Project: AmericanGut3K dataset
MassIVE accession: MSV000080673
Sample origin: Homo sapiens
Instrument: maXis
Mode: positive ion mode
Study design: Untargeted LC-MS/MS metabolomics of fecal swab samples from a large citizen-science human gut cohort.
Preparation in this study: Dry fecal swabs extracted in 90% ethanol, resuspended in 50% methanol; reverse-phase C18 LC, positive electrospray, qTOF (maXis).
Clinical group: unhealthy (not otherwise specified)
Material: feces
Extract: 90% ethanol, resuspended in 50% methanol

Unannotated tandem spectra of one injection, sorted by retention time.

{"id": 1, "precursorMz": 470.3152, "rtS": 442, "peaks": {"283.2619": 100, "284.2658": 17, "89.0601": 11, "239.2363": 10, "177.1123": 7, "188.1031": 7, "144.0766": 5, "470.3117": 5, "95.0844": 5, "133.0842": 5, "240.2333": 3, "83.0854": 3, "109.1007": 3, "467.2901": 3, "166.0864": 2, "307.2152": 2, "377.2130": 2, "266.1648": 2, "285.2700": 2, "81.0725": 2, "221.1419": 2, "315.2721": 2}}

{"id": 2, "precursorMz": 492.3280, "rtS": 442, "peaks": {"283.2658": 100, "284.2663": 35, "255.2300": 13, "89.0591": 12, "133.0870": 11, "239.2395": 10, "283.1785": 9, "177.1128": 8, "207.1169": 6, "367.2296": 6, "328.2942": 5, "240.2467": 5, "83.0844": 5, "129.0689": 5, "489.2979": 5, "488.7902": 4, "188.1084": 4, "435.2733": 4, "111.1140": 4, "436.2385": 4, "343.7198": 4, "373.2133": 4}}

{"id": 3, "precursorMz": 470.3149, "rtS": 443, "peaks": {"283.2643": 100, "284.2645": 14, "89.0595": 14, "83.0836": 7, "221.1376": 6, "166.0876": 6, "470.3157": 5, "188.1046": 4, "210.1199": 4, "239.2416": 4, "155.0132": 4, "219.2075": 4, "96.0871": 3, "437.2249": 3, "254.1400": 3, "283.2235": 3, "269.2226": 3, "197.2476": 3, "322.3205": 3, "305.1495": 2, "389.3494": 2, "109.0941": 2}}

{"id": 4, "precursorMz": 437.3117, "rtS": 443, "peaks": {"283.2635": 100, "133.0849": 30, "284.2684": 25, "89.0590": 21, "177.1133": 11, "285.2669": 6, "239.2369": 4, "221.1409": 3, "83.0870": 3, "377.2666": 3, "98.9825": 3, "109.0997": 3, "435.3009": 3, "85.1015": 3, "123.1195": 2, "155.0988": 2, "89.1117": 2, "393.1284": 2, "155.1366": 2, "309.1951": 2, "87.0457": 2, "102.0642": 2}}

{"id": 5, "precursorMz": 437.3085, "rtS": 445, "peaks": {"283.2643": 100, "177.1115": 50, "98.9852": 34, "133.0932": 28, "89.0571": 25, "353.2160": 24, "159.8089": 23, "283.1828": 20, "378.2680": 19, "310.2052": 17, "146.0928": 16, "214.0313": 16, "284.2412": 14, "284.2657": 14, "97.0972": 13, "221.1400": 13, "240.1155": 13, "88.0442": 12, "199.1655": 12, "203.1797": 12, "435.3092": 12, "123.1181": 11}}

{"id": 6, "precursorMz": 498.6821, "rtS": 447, "peaks": {"441.3269": 100, "133.0870": 85, "177.1134": 49, "261.2665": 44, "379.3207": 40, "146.0948": 37, "321.2805": 37, "105.0649": 35, "188.1046": 35, "221.1343": 35, "309.1901": 31, "381.3028": 31, "290.9491": 30, "431.6813": 30, "495.5513": 30, "256.2380": 30, "103.0429": 29, "310.2796": 29, "405.1696": 29, "440.2537": 29, "319.2959": 28, "80.0537": 27}}

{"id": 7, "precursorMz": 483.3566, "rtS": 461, "peaks": {"481.3514": 100, "483.3568": 14, "89.0586": 8, "124.0811": 5, "87.0422": 5, "481.2516": 5, "85.1027": 5, "188.1051": 4, "373.7119": 4, "155.0969": 3, "131.0891": 3, "362.2177": 3, "333.1820": 3, "102.0557": 3, "278.2108": 3, "300.7254": 3, "352.2605": 3, "392.1540": 3, "464.0720": 2, "197.1113": 2, "481.8072": 2, "87.0601": 2}}

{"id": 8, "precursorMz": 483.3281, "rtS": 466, "peaks": {"481.3527": 100, "483.3297": 78, "480.3405": 10, "133.0871": 10, "461.4643": 9, "345.2804": 9, "255.2277": 8, "453.3210": 8, "464.9454": 8, "134.0858": 8, "463.3725": 8, "341.3062": 8, "376.0512": 8, "89.0611": 7, "357.1857": 7, "202.1467": 7, "425.3245": 7, "144.1009": 7, "295.1782": 7, "371.3761": 6, "480.2495": 6, "303.0270": 6}}

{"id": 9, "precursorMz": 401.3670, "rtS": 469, "peaks": {"109.1010": 100, "239.2392": 14, "365.3493": 13, "383.3486": 8, "81.0678": 7, "399.2292": 7, "297.2773": 7, "127.1083": 6, "151.0914": 6, "392.7705": 5, "113.0949": 5, "123.0829": 5, "138.1294": 5, "96.0866": 5, "365.4246": 5, "110.1037": 5, "305.1682": 5, "99.1150": 5, "311.2952": 5, "315.2713": 5, "308.2931": 3}}

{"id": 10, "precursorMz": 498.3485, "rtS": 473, "peaks": {"311.2947": 100, "133.0856": 36, "312.2975": 30, "89.0588": 28, "177.1117": 21, "498.3468": 10, "495.3120": 6, "495.8303": 5, "87.0421": 5, "134.0874": 4, "313.3032": 4, "102.0720": 3, "164.1069": 3, "221.1352": 3, "199.1224": 3, "267.2683": 3, "266.1678": 2, "124.0834": 2, "211.0976": 2, "81.0700": 2, "168.1834": 2, "155.0974": 2}}

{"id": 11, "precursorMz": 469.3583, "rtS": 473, "peaks": {"311.2915": 100, "133.0858": 68, "467.3222": 60, "466.5027": 57, "95.0878": 55, "299.2910": 52, "125.0822": 51, "178.1186": 46, "118.0949": 45, "233.2272": 45, "154.8310": 43, "161.1313": 42, "423.3667": 42, "180.1796": 40, "227.1962": 40, "155.0976": 38, "248.1534": 38, "427.2649": 38, "109.0985": 37, "273.2659": 37, "466.2185": 37, "467.3649": 37}}

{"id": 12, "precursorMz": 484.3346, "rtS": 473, "peaks": {"311.2955": 100, "312.2971": 32, "89.0576": 12, "95.0865": 11, "267.2674": 11, "171.1397": 9, "117.0884": 7, "481.2649": 7, "313.3099": 7, "166.0912": 7, "109.1002": 6, "99.1190": 6, "228.2054": 6, "155.0953": 5, "203.1709": 5, "243.1543": 5, "97.1024": 5, "115.1088": 5, "137.1310": 5, "217.1894": 5, "482.3508": 5, "133.0872": 5}}

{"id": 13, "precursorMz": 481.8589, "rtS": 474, "peaks": {"311.2944": 100, "312.3001": 42, "133.0857": 16, "177.1087": 12, "89.0584": 9, "175.1282": 9, "351.2128": 8, "109.0997": 8, "173.1552": 7, "377.2114": 7, "120.0767": 6, "479.3920": 6, "185.1339": 6, "188.1044": 6, "480.3039": 6, "103.0328": 5, "333.1849": 5, "463.3431": 5, "131.0723": 5, "232.1962": 5, "325.1903": 5, "385.2623": 5}}

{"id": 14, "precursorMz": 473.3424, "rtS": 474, "peaks": {"311.2940": 100, "312.2980": 38, "133.0845": 28, "89.0580": 27, "267.2690": 10, "177.1146": 6, "117.0897": 6, "221.1403": 6, "109.0987": 5, "115.1088": 5, "471.3394": 5, "155.0982": 4, "85.1012": 4, "175.1297": 4, "313.2956": 4, "267.1831": 4, "411.3478": 3, "95.0847": 3, "174.1454": 3, "161.1174": 3, "283.2658": 3, "80.0545": 3}}

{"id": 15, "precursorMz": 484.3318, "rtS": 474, "peaks": {"311.2939": 100, "312.2986": 13, "89.0585": 13, "133.0856": 7, "166.0872": 6, "267.2671": 5, "231.1896": 5, "482.3579": 4, "219.1321": 4, "173.1548": 4, "109.1030": 4, "87.0421": 4, "83.0852": 3, "481.2772": 3, "115.1116": 3, "249.2799": 3, "128.1484": 3, "279.1743": 3, "135.1185": 3, "177.1129": 3, "431.3887": 3, "107.0788": 3}}

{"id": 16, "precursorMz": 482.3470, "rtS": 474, "peaks": {"311.2943": 100, "312.2965": 14, "89.0579": 10, "177.1124": 10, "133.0838": 7, "173.1581": 6, "81.0329": 6, "188.1090": 6, "115.1099": 4, "480.2997": 4, "343.2514": 4, "95.0841": 4, "205.1439": 4, "313.3053": 3, "214.1520": 3, "124.0840": 3, "166.0902": 3, "311.2523": 3, "85.0997": 3, "369.2828": 3, "405.7865": 3, "464.4061": 3}}

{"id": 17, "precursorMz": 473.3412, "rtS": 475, "peaks": {"311.2948": 100, "312.2992": 22, "89.0592": 21, "133.0846": 19, "117.0906": 10, "177.1107": 9, "471.3242": 5, "175.1352": 4, "109.0999": 4, "313.3003": 4, "90.0647": 3, "87.0437": 3, "81.0691": 3, "131.0692": 3, "178.1129": 3, "199.1268": 3, "85.0989": 3, "134.0875": 2, "137.1353": 2, "102.0675": 2, "107.0713": 2, "221.1366": 2}}

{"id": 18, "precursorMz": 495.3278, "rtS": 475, "peaks": {"495.3223": 100, "311.2959": 96, "312.2990": 34, "133.0833": 32, "89.0587": 29, "177.1098": 10, "131.0697": 6, "123.1179": 5, "313.2980": 5, "267.2688": 4, "95.0871": 4, "219.1231": 3, "437.3269": 3, "164.1034": 3, "199.1665": 3, "350.2339": 3, "135.1237": 3, "87.0442": 3, "311.2364": 3, "135.1022": 3, "309.1855": 3, "349.1117": 3}}

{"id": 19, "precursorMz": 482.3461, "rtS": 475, "peaks": {"311.2937": 100, "463.3993": 12, "133.0868": 11, "312.3114": 9, "89.0600": 8, "313.3008": 4, "343.7505": 4, "267.2689": 4, "81.0689": 4, "99.1133": 4, "249.2517": 4, "96.0866": 3, "123.8624": 3, "464.4152": 3, "311.0424": 3, "234.1707": 3, "243.1481": 3, "85.1041": 3, "87.0444": 3, "185.1304": 3, "193.1424": 3, "465.4027": 3}}

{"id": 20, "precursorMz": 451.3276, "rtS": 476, "peaks": {"311.2941": 100, "89.0583": 23, "133.0855": 22, "312.2957": 18, "177.1101": 11, "155.0951": 10, "87.0413": 8, "221.1362": 6, "124.0793": 5, "98.9840": 4, "175.0960": 4, "85.1006": 4, "109.0984": 4, "449.3442": 4, "227.1946": 4, "111.0755": 3, "146.0924": 3, "237.0458": 3, "305.2857": 3, "353.2003": 3, "81.0696": 3, "137.1318": 3}}

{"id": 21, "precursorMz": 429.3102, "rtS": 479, "peaks": {"311.2945": 100, "109.1038": 22, "177.1140": 18, "133.0875": 16, "175.0951": 14, "89.0629": 13, "111.0756": 13, "411.1801": 11, "312.2888": 11, "158.0956": 11, "355.3310": 11, "427.3625": 10, "229.2047": 10, "123.1155": 9, "177.1663": 9, "212.2328": 9, "427.3056": 9, "166.0858": 9, "137.1358": 8, "221.1371": 8, "95.0811": 8, "151.0742": 7}}

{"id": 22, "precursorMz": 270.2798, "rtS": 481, "peaks": {"270.2808": 100, "213.1214": 6, "227.0736": 6, "149.1303": 4}}

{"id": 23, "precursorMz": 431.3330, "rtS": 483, "peaks": {"311.2940": 100, "312.2974": 27, "283.2618": 25, "429.3088": 9, "326.2889": 6, "175.0370": 6, "365.7186": 6, "111.1163": 5, "188.9820": 5, "249.0765": 5, "280.2993": 5, "210.9602": 5, "138.0679": 4, "284.2596": 4, "155.0581": 4, "166.0967": 4, "203.1452": 4, "429.2754": 4, "199.1316": 3, "267.2672": 3, "281.0805": 3, "119.0821": 3}}

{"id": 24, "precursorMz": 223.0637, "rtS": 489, "peaks": {"223.0671": 100, "165.9463": 50, "206.1939": 40, "132.9565": 36, "182.9643": 30, "192.0019": 26, "195.9930": 26, "209.0154": 24, "194.9889": 23, "156.9832": 22, "191.0012": 22, "200.9679": 19}}

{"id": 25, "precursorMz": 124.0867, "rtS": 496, "peaks": {"124.0867": 100, "124.0402": 25, "123.0874": 17}}

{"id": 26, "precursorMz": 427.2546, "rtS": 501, "peaks": {"109.1002": 100, "427.2563": 37, "127.1089": 22, "197.0122": 17, "110.1059": 11, "393.3576": 10, "194.9947": 8, "95.0772": 7, "266.0754": 7, "210.9977": 7, "229.0065": 7, "339.2135": 6, "311.3176": 6, "131.0614": 5, "375.7210": 5, "164.9882": 5, "412.3887": 5, "425.2198": 5, "139.1510": 5, "277.0901": 5, "125.1336": 5, "213.0081": 4}}

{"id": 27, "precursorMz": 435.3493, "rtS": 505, "peaks": {"98.9824": 100, "433.3678": 18, "116.9935": 15, "182.9931": 11, "192.1119": 9, "433.3011": 9, "113.1289": 7, "151.0707": 6, "284.2677": 6, "155.0748": 6, "251.0376": 5, "239.1459": 5, "200.0062": 5, "234.9981": 5, "267.0812": 5, "433.1969": 5, "164.0784": 5, "375.3228": 5, "214.0044": 5, "417.3570": 4, "262.2198": 4, "405.3186": 4}}

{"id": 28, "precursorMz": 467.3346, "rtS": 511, "peaks": {"467.3318": 100, "87.0438": 7, "189.1296": 7, "447.3896": 6, "227.0189": 6, "156.0154": 5, "283.2635": 5, "262.0990": 5, "448.3766": 5, "117.0515": 5, "152.1466": 5, "407.2958": 4, "465.2093": 4, "299.0630": 4, "387.3581": 4, "171.1438": 4, "465.3640": 4, "82.0717": 4, "135.1182": 4, "464.3681": 4, "109.1000": 3, "227.8831": 3}}

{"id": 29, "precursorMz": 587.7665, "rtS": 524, "peaks": {"585.4329": 100, "117.0905": 60, "175.1330": 57, "586.0515": 46, "117.0544": 35, "233.1775": 31, "173.1545": 22, "115.1112": 17, "558.0231": 17, "291.2161": 17, "125.0020": 16, "255.2308": 16, "271.9985": 15, "99.0819": 14, "255.1698": 13, "159.1414": 12, "227.1993": 11, "262.1839": 10, "157.1260": 10, "191.1344": 10, "584.3990": 10, "130.0885": 9}}

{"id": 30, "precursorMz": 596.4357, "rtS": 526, "peaks": {"175.1331": 100, "117.0907": 80, "86.0592": 72, "144.1038": 64, "233.1744": 62, "593.5989": 50, "117.0526": 42, "160.1186": 30, "227.1979": 28, "131.0969": 27, "108.0853": 26, "234.1823": 26, "99.0814": 24, "310.3080": 24, "298.2122": 22, "102.0760": 21, "327.3347": 20, "177.1138": 18, "313.2025": 15, "87.0417": 15, "284.2037": 14, "311.2925": 13}}

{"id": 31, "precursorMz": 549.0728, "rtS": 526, "peaks": {"117.0908": 100, "175.1324": 96, "227.2025": 91, "233.1744": 68, "199.1684": 61, "255.2350": 26, "176.1341": 24, "118.0921": 23, "291.2143": 18, "108.0863": 18, "204.1581": 14, "349.2617": 14, "311.2933": 14, "146.1106": 13, "310.2858": 12, "207.1340": 9, "234.1867": 9, "75.0414": 9, "203.9940": 8, "236.9216": 8, "123.1140": 8, "99.0778": 8}}

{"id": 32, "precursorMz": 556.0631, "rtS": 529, "peaks": {"117.0903": 100, "175.1319": 47, "186.1232": 41, "215.1468": 31, "233.1765": 31, "81.0312": 16, "87.0423": 16, "99.0778": 16, "157.1031": 16, "389.2525": 15, "554.4191": 13, "176.1382": 12, "331.2247": 11, "262.1956": 11, "109.1031": 10, "224.1709": 10, "251.1832": 9, "553.4195": 9, "255.1515": 9, "425.3195": 8, "428.3087": 8, "244.1740": 8}}

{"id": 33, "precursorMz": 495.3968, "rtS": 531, "peaks": {"98.9833": 100, "435.3584": 24, "267.1717": 18, "436.3701": 12, "87.0422": 11, "116.9940": 11, "271.2567": 9, "229.9096": 8, "85.0949": 8, "457.3321": 7, "95.0846": 7, "244.0366": 6, "283.1738": 6, "299.1878": 6, "435.2791": 6, "474.1635": 6, "311.1644": 5, "493.5571": 5, "415.2078": 5, "493.2205": 5, "422.1418": 5, "477.4683": 5}}

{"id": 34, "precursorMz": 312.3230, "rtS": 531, "peaks": {"312.3273": 100, "310.3116": 16, "95.0907": 12, "149.1314": 8, "157.0619": 5, "276.2031": 5}}

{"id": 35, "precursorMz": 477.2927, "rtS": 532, "peaks": {"98.9831": 100, "267.1716": 15, "435.3580": 15, "116.9940": 10, "436.3654": 6, "477.2886": 3, "80.9751": 3, "193.0977": 2, "285.1788": 2, "422.2294": 2, "365.1685": 2, "219.1329": 2, "199.1721": 2, "99.1137": 1, "85.0998": 1, "155.0093": 1, "308.2095": 1, "439.2409": 1, "141.0676": 1, "175.1280": 1, "253.0437": 1, "89.0576": 1}}

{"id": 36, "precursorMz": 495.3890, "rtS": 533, "peaks": {"98.9832": 100, "435.3516": 12, "267.1696": 9, "325.2282": 5, "176.1302": 4, "87.0424": 4, "116.9940": 4, "234.1749": 3, "242.2922": 3, "177.1046": 3, "133.0861": 3, "114.9658": 3, "492.4644": 3, "375.2439": 3, "457.3447": 3, "98.1014": 3, "227.1832": 3, "492.5671": 3, "171.0479": 3, "437.2204": 3, "251.2077": 3, "373.2520": 2}}

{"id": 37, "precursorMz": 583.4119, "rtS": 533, "peaks": {"583.4141": 100, "175.1364": 20, "558.0214": 15, "144.1013": 13, "157.1211": 12, "101.0573": 12, "171.1297": 12, "282.2829": 10, "177.0936": 9, "316.9504": 9, "233.0732": 8, "253.0259": 8, "215.1474": 8, "581.4354": 8, "117.0942": 8, "343.2957": 7, "88.0414": 7, "246.1697": 6, "255.2432": 6, "355.2573": 6, "254.9263": 6, "255.2261": 6}}

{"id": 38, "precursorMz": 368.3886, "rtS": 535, "peaks": {"368.3911": 100, "366.3701": 17, "183.1848": 13, "97.0670": 10, "222.1956": 8, "111.0794": 7, "181.1557": 6, "111.1137": 5, "145.1415": 5, "227.1814": 5, "98.9094": 4, "321.8095": 4, "349.3156": 4, "349.3414": 4, "88.0733": 4, "347.3546": 4}}

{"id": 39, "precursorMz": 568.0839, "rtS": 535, "peaks": {"117.0902": 100, "565.5655": 94, "310.3134": 60, "175.1330": 57, "233.1729": 50, "282.2780": 46, "146.1129": 28, "566.5751": 24, "327.3426": 18, "283.2615": 13, "309.3264": 12, "77.0582": 12, "309.2209": 11, "204.1562": 10, "234.1764": 10, "87.0467": 9, "251.1863": 9, "281.2923": 9, "311.3199": 8, "299.3097": 8, "89.0602": 8, "99.0797": 8}}

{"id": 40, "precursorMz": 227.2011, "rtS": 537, "peaks": {"227.2024": 100, "184.2063": 13, "166.1615": 10, "123.1130": 8, "97.1006": 7, "121.0644": 7, "212.9024": 6}}

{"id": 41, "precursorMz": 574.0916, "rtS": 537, "peaks": {"175.1339": 100, "117.0920": 95, "118.0956": 36, "233.1736": 33, "291.2226": 27, "572.0275": 21, "244.1657": 20, "571.0734": 19, "81.0303": 18, "352.2453": 18, "371.2399": 17, "273.1918": 17, "215.1435": 16, "447.2943": 14, "571.4304": 14, "137.1061": 12, "340.2850": 12, "139.1038": 12, "115.0739": 11, "135.0934": 11, "157.0781": 11, "159.0981": 11}}

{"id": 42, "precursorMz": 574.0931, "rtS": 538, "peaks": {"175.1329": 100, "117.0902": 86, "186.1239": 57, "233.1737": 56, "101.0949": 35, "349.2608": 26, "118.0944": 19, "572.4401": 19, "81.0301": 19, "199.1322": 17, "487.3179": 17, "302.2139": 15, "195.7933": 14, "571.4100": 14, "337.2541": 13, "291.2199": 13, "234.1823": 13, "505.3355": 13, "332.7172": 12, "563.3765": 12, "204.1557": 12, "311.2978": 12}}

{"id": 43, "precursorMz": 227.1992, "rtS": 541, "peaks": {"227.2014": 100, "184.2048": 4}}

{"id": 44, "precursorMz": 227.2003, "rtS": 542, "peaks": {"227.2020": 100, "184.2025": 19, "85.1015": 7, "202.9641": 7}}

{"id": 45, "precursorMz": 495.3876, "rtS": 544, "peaks": {"98.9832": 100, "116.9932": 22, "435.3583": 10, "85.0965": 9, "493.5444": 9, "457.3339": 8, "267.1727": 8, "430.2496": 6, "444.0173": 6, "368.3972": 6, "393.3466": 6, "435.2394": 5, "97.1030": 5, "492.5307": 5, "137.1337": 5, "119.0849": 5, "157.1199": 5, "165.1083": 5, "260.0972": 5, "493.3127": 5, "173.0233": 5, "493.2301": 4}}

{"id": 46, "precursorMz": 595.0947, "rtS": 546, "peaks": {"175.1322": 100, "117.0895": 92, "81.0312": 61, "310.3135": 55, "87.0427": 41, "233.1750": 35, "157.1211": 34, "186.1237": 31, "118.0948": 22, "291.2150": 22, "255.2282": 22, "204.1546": 20, "311.3024": 19, "215.1500": 18, "349.2592": 17, "99.0783": 17, "204.0341": 17, "309.3241": 15, "133.0856": 14, "231.1667": 13, "553.4288": 13, "221.1537": 12}}

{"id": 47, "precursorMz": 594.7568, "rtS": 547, "peaks": {"117.0901": 100, "233.1763": 61, "175.1344": 59, "310.3156": 47, "215.1440": 40, "186.1236": 33, "81.0292": 30, "87.0416": 29, "204.1575": 29, "311.2952": 28, "157.1205": 19, "291.2124": 17, "115.0739": 16, "407.3000": 14, "302.1975": 12, "99.0792": 12, "166.1282": 11, "195.1505": 10, "221.8356": 10, "227.2010": 10, "296.2863": 10, "240.8374": 9}}

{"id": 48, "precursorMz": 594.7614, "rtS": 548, "peaks": {"117.0903": 100, "175.1318": 48, "186.1227": 31, "233.1745": 24, "310.3080": 21, "291.2181": 15, "215.1465": 14, "99.0783": 12, "389.2454": 12, "204.1575": 11, "87.0402": 11, "244.1688": 10, "292.2196": 8, "81.0299": 8, "146.1134": 8, "115.0729": 7, "302.2092": 7, "355.0696": 7, "311.2972": 7, "108.0806": 6, "157.1205": 6, "234.1789": 6}}

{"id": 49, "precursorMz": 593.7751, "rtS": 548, "peaks": {"117.0901": 100, "175.1331": 62, "310.3148": 31, "186.1303": 28, "233.1773": 21, "215.1445": 20, "87.0422": 19, "311.2935": 17, "108.0855": 15, "99.0798": 14, "101.0954": 14, "291.2176": 13, "215.1184": 12, "371.2438": 12, "465.3479": 12, "157.1238": 11, "255.1519": 11, "231.0789": 11, "331.1918": 11, "327.3355": 11, "563.3646": 11, "195.8078": 10}}

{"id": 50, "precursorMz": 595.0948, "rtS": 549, "peaks": {"117.0901": 100, "175.1332": 57, "186.1251": 43, "233.1759": 33, "215.1467": 23, "99.0801": 22, "291.2173": 19, "273.1855": 18, "310.3131": 17, "593.5945": 14, "87.0421": 13, "262.1886": 12, "311.3138": 11, "204.1534": 11, "244.1621": 10, "302.2034": 9, "176.1341": 9, "81.0281": 9, "214.1389": 8, "429.2778": 8, "137.1077": 8, "119.0958": 8}}

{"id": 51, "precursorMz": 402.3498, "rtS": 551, "peaks": {"402.3461": 100, "177.0922": 28, "137.0612": 24, "138.0697": 15, "195.1148": 10, "400.3736": 10, "191.0805": 10, "400.2430": 9, "159.0752": 7, "329.1703": 7, "121.0640": 7, "130.9863": 6, "146.0903": 6, "373.2928": 6, "123.0415": 5, "255.2329": 5, "119.0446": 5, "192.1143": 5}}

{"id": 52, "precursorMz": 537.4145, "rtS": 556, "peaks": {"282.2799": 100, "537.4118": 46, "281.2926": 34, "299.3089": 31, "373.0981": 18, "371.0972": 17, "255.2309": 15, "535.3186": 11, "327.2161": 11, "100.0712": 11, "291.3026": 11, "183.2145": 10, "262.2362": 10, "312.1060": 10, "226.8971": 9, "227.2009": 9, "372.1050": 9, "397.3784": 9, "504.4809": 9, "283.2682": 8, "140.9969": 8, "240.1958": 8}}

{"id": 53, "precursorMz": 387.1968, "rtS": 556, "peaks": {"387.1998": 100, "385.2546": 16, "151.1487": 10, "152.1526": 8, "283.1526": 7, "339.3485": 7, "283.2583": 7, "225.0388": 6, "271.2124": 6, "275.1385": 6, "372.2289": 6, "385.3553": 6, "125.1366": 5}}

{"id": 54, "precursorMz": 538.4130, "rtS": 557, "peaks": {"282.2797": 100, "538.4154": 79, "198.9116": 15, "87.0443": 14, "347.0768": 13, "299.3129": 10, "117.0940": 9, "253.2569": 9, "364.0219": 9, "101.0747": 9, "199.9171": 9, "223.0576": 9, "327.2232": 8, "240.1589": 8, "294.2876": 8, "426.7946": 8, "300.3128": 7, "481.2346": 7, "523.3610": 7, "133.0873": 7, "264.2668": 7, "536.5618": 7}}

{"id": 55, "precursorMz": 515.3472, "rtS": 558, "peaks": {"98.9846": 100, "84.0418": 32, "285.1870": 27, "512.5103": 20, "227.2023": 19, "116.9958": 16, "236.0604": 16, "232.2104": 15, "179.1401": 14, "267.1818": 14, "477.2799": 14, "138.0936": 14, "89.0614": 13, "436.3665": 12, "177.0850": 12, "199.1672": 12, "466.3812": 12, "512.4139": 12, "512.3634": 11, "93.0695": 11, "240.0921": 11, "244.1629": 11}}

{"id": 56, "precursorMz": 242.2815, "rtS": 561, "peaks": {"85.0993": 100, "141.1641": 31, "197.1255": 27, "85.0663": 25}}

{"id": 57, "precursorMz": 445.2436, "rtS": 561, "peaks": {"445.2431": 100, "443.3358": 68, "149.1302": 20, "165.0865": 14, "399.2318": 13, "139.0771": 9, "169.1225": 9, "88.0455": 7, "137.0890": 7, "358.2753": 5}}

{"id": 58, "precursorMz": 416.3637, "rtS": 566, "peaks": {"416.3666": 100, "151.0751": 58, "150.0666": 12, "205.1249": 4, "191.1056": 4, "177.0887": 4, "163.0729": 4, "152.0777": 3, "163.1104": 3, "119.0799": 2, "137.0520": 2, "337.9479": 2, "123.0815": 2, "161.8149": 2, "291.2164": 2, "121.0647": 2, "191.0715": 2, "371.9134": 2, "143.0468": 1, "219.1406": 1, "309.0712": 1, "388.3671": 1}}

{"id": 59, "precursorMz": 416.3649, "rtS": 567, "peaks": {"416.3658": 100, "151.0744": 62, "152.0779": 12, "150.0661": 12, "177.0924": 10, "205.1217": 10, "191.1081": 8, "119.0842": 6, "139.1480": 4, "192.1110": 3, "414.3270": 3, "175.1144": 3, "161.1030": 3, "230.1590": 2, "291.2295": 2, "387.3346": 2, "133.0824": 2, "149.0772": 2, "275.1934": 2, "220.1381": 2, "151.0487": 2, "163.1078": 2}}

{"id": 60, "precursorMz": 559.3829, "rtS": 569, "peaks": {"559.3828": 100, "124.0869": 55, "557.3694": 36, "556.4597": 19, "87.0438": 17, "115.0739": 17, "522.7529": 13, "323.1984": 12, "299.2937": 11, "235.2434": 10, "314.2684": 10, "75.0422": 9, "515.3210": 9, "291.1993": 9, "329.2125": 9, "379.3870": 9, "440.0913": 9, "557.5762": 9, "375.1533": 8, "552.0843": 8, "154.0629": 8, "538.5199": 8}}

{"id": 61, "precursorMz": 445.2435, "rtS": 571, "peaks": {"445.2432": 100, "443.3394": 47, "443.3038": 10, "399.2362": 10, "181.0834": 8, "199.1161": 8, "347.1267": 8, "149.0257": 7, "341.1937": 7, "137.0622": 6, "359.0291": 6, "436.6762": 6, "189.1593": 6, "123.1140": 6, "343.1598": 6, "347.1589": 5, "425.3152": 5, "117.0735": 5, "358.9675": 5, "442.3438": 5, "341.1754": 5, "299.1719": 5}}

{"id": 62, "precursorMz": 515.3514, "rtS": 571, "peaks": {"515.3564": 100, "98.9820": 27, "512.4992": 22, "435.3552": 19, "84.0416": 18, "95.0885": 11, "322.9294": 11, "495.5006": 11, "417.2558": 10, "494.4890": 9, "252.2432": 8, "513.3881": 8, "102.0933": 8, "227.1216": 8, "476.4809": 8, "328.2165": 7, "483.2883": 7, "512.3898": 7, "137.0974": 7, "267.1696": 7, "378.1700": 7, "468.3608": 7}}

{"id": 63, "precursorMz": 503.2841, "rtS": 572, "peaks": {"503.2837": 100, "457.2732": 11, "501.5270": 10, "501.2939": 8, "168.0777": 7, "278.2908": 7, "137.0936": 6, "458.3113": 6, "445.3882": 6, "501.3727": 6, "233.1046": 6, "389.2286": 5, "410.7995": 5, "352.2778": 5, "477.2709": 5, "501.2496": 5, "89.0601": 5, "265.2024": 5, "364.1964": 5, "122.0971": 4, "424.3594": 4, "486.3061": 4}}
